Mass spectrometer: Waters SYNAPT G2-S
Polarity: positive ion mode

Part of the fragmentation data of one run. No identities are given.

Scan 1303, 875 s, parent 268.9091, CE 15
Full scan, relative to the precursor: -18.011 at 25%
| m/z | rel. int. |
|---|---|
| 111.892 | 38 |
| 131.113 | 25 |
| 132.904 | 33 |
| 137.881 | 27 |
| 140.017 | 33 |
| 148.919 | 40 |
| 154.890 | 51 |
| 160.134 | 100 |
| 166.931 | 32 |
| 169.915 | 29 |
| 192.935 | 26 |
| 198.924 | 24 |
| 212.206 | 43 |
| 212.869 | 23 |
| 215.116 | 39 |
| 224.110 | 21 |
| 248.966 | 35 |
| 264.091 | 25 |

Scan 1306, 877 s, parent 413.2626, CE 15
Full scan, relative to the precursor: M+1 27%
| m/z | rel. int. |
|---|---|
| 156.919 | 59 |
| 164.118 | 68 |
| 194.071 | 61 |
| 242.864 | 50 |
| 265.821 | 66 |
| 267.845 | 55 |
| 280.818 | 57 |
| 283.878 | 50 |
| 289.791 | 68 |
| 293.831 | 59 |
| 305.153 | 52 |
| 317.793 | 82 |
| 328.318 | 100 |
| 339.693 | 59 |
| 346.761 | 59 |
| 356.800 | 48 |
| 386.235 | 45 |
| 413.258 | 68 |

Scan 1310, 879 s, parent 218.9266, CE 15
| m/z | rel. int. |
|---|---|
| 100.913 | 70 |
| 114.936 | 57 |
| 118.919 | 79 |
| 131.964 | 84 |
| 132.902 | 100 |
| 133.911 | 97 |
| 136.932 | 57 |
| 150.103 | 90 |
| 164.986 | 77 |
| 169.933 | 80 |
| 177.046 | 84 |
| 202.077 | 67 |
| 217.089 | 60 |

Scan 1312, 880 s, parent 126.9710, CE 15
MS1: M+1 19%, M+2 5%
| m/z | rel. int. |
|---|---|
| 104.783 | 100 |
| 111.676 | 55 |

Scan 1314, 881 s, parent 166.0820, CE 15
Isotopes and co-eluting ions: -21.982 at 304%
| m/z | rel. int. |
|---|---|
| 100.004 | 65 |
| 112.125 | 76 |
| 121.081 | 54 |
| 124.849 | 65 |
| 145.947 | 73 |
| 147.840 | 59 |
| 151.167 | 38 |
| 155.884 | 100 |

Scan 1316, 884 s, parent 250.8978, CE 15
| m/z | rel. int. |
|---|---|
| 132.905 | 46 |
| 133.911 | 44 |
| 133.922 | 41 |
| 148.910 | 24 |
| 148.918 | 41 |
| 149.905 | 97 |
| 150.910 | 50 |
| 150.913 | 100 |
| 151.918 | 31 |
| 151.923 | 46 |
| 152.192 | 24 |
| 164.937 | 49 |
| 167.916 | 34 |
| 179.909 | 38 |
| 184.944 | 38 |
| 187.860 | 29 |
| 194.020 | 26 |
| 210.944 | 25 |

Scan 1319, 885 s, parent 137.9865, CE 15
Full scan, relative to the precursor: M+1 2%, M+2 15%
| m/z | rel. int. |
|---|---|
| 125.396 | 33 |
| 127.282 | 100 |
| 136.293 | 31 |

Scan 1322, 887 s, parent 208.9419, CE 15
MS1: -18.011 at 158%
| m/z | rel. int. |
|---|---|
| 106.921 | 37 |
| 118.924 | 53 |
| 132.899 | 33 |
| 132.905 | 44 |
| 133.901 | 68 |
| 138.966 | 75 |
| 139.928 | 28 |
| 140.968 | 100 |
| 149.907 | 93 |
| 150.906 | 49 |
| 150.915 | 92 |
| 154.075 | 63 |
| 156.095 | 33 |
| 156.975 | 33 |
| 158.963 | 58 |
| 167.920 | 44 |
| 185.930 | 39 |
| 192.068 | 40 |

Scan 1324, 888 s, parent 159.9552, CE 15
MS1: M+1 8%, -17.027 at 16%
| m/z | rel. int. |
|---|---|
| 103.010 | 36 |
| 104.046 | 48 |
| 124.918 | 26 |
| 127.995 | 29 |
| 133.939 | 100 |
| 141.027 | 42 |
| 146.068 | 48 |
| 149.030 | 66 |

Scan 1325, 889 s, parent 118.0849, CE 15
| m/z | rel. int. |
|---|---|
| 103.054 | 57 |
| 118.086 | 100 |

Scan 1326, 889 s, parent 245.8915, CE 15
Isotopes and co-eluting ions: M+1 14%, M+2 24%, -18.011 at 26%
| m/z | rel. int. |
|---|---|
| 111.890 | 36 |
| 131.049 | 29 |
| 132.903 | 23 |
| 147.901 | 25 |
| 149.906 | 52 |
| 178.897 | 19 |
| 190.932 | 19 |
| 194.916 | 38 |
| 203.911 | 27 |
| 207.111 | 27 |
| 227.072 | 100 |

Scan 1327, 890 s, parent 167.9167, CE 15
| m/z | rel. int. |
|---|---|
| 152.059 | 69 |
| 153.062 | 100 |
| 165.067 | 52 |

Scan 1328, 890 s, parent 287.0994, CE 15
| m/z | rel. int. |
|---|---|
| 111.878 | 10 |
| 112.898 | 32 |
| 113.948 | 10 |
| 128.874 | 33 |
| 134.069 | 12 |
| 144.863 | 12 |
| 148.923 | 18 |
| 150.920 | 19 |
| 166.926 | 15 |
| 167.915 | 25 |
| 185.132 | 12 |
| 192.912 | 19 |
| 202.912 | 19 |
| 209.871 | 100 |
| 211.210 | 10 |
| 211.870 | 10 |
| 212.872 | 31 |
| 228.877 | 12 |

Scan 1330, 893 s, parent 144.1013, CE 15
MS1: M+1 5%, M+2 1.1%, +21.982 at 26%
| m/z | rel. int. |
|---|---|
| 114.020 | 31 |
| 120.894 | 53 |
| 126.903 | 24 |
| 139.157 | 20 |
| 141.152 | 54 |
| 144.099 | 100 |

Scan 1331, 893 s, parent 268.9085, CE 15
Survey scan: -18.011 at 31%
| m/z | rel. int. |
|---|---|
| 132.900 | 42 |
| 133.888 | 67 |
| 140.833 | 75 |
| 141.853 | 64 |
| 149.901 | 81 |
| 163.917 | 50 |
| 167.913 | 39 |
| 169.875 | 100 |
| 171.087 | 67 |
| 183.994 | 97 |
| 202.892 | 64 |
| 207.095 | 55 |
| 218.135 | 72 |
| 228.888 | 92 |
| 250.802 | 89 |

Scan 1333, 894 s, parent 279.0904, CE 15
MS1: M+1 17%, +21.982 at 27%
| m/z | rel. int. |
|---|---|
| 128.059 | 24 |
| 144.911 | 21 |
| 148.940 | 25 |
| 154.079 | 28 |
| 157.896 | 37 |
| 167.086 | 27 |
| 195.038 | 48 |
| 197.903 | 35 |
| 201.043 | 100 |
| 203.047 | 24 |
| 203.892 | 21 |
| 206.819 | 37 |
| 209.872 | 41 |
| 219.106 | 49 |
| 257.945 | 66 |
| 262.004 | 25 |
| 279.091 | 27 |

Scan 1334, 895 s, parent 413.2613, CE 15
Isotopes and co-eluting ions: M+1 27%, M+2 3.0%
| m/z | rel. int. |
|---|---|
| 188.944 | 36 |
| 226.084 | 44 |
| 231.824 | 76 |
| 247.845 | 36 |
| 248.886 | 38 |
| 249.833 | 100 |
| 250.000 | 42 |
| 253.817 | 38 |
| 267.843 | 33 |
| 280.797 | 31 |
| 300.836 | 76 |
| 301.140 | 50 |
| 301.147 | 36 |
| 311.833 | 78 |
| 318.832 | 40 |
| 337.832 | 38 |
| 371.156 | 33 |

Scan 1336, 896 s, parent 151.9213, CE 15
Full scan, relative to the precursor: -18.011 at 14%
| m/z | rel. int. |
|---|---|
| 126.867 | 68 |
| 127.829 | 68 |
| 143.017 | 68 |
| 147.127 | 68 |
| 147.162 | 77 |
| 149.972 | 100 |

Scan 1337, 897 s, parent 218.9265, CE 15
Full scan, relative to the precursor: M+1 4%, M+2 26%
| m/z | rel. int. |
|---|---|
| 115.052 | 52 |
| 133.912 | 38 |
| 136.930 | 98 |
| 138.106 | 34 |
| 150.915 | 42 |
| 203.130 | 100 |
| 215.023 | 34 |

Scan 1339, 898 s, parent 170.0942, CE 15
| m/z | rel. int. |
|---|---|
| 111.469 | 100 |
| 115.479 | 72 |
| 167.984 | 89 |
| 170.097 | 32 |

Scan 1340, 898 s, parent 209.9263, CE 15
| m/z | rel. int. |
|---|---|
| 113.952 | 42 |
| 119.972 | 77 |
| 120.952 | 33 |
| 132.092 | 37 |
| 132.906 | 84 |
| 133.905 | 79 |
| 134.893 | 100 |
| 149.903 | 53 |
| 167.917 | 77 |
| 168.921 | 81 |
| 170.914 | 67 |
| 206.965 | 40 |

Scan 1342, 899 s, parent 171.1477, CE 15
| m/z | rel. int. |
|---|---|
| 116.130 | 44 |
| 128.947 | 47 |
| 138.959 | 100 |
| 166.007 | 79 |
| 171.145 | 44 |
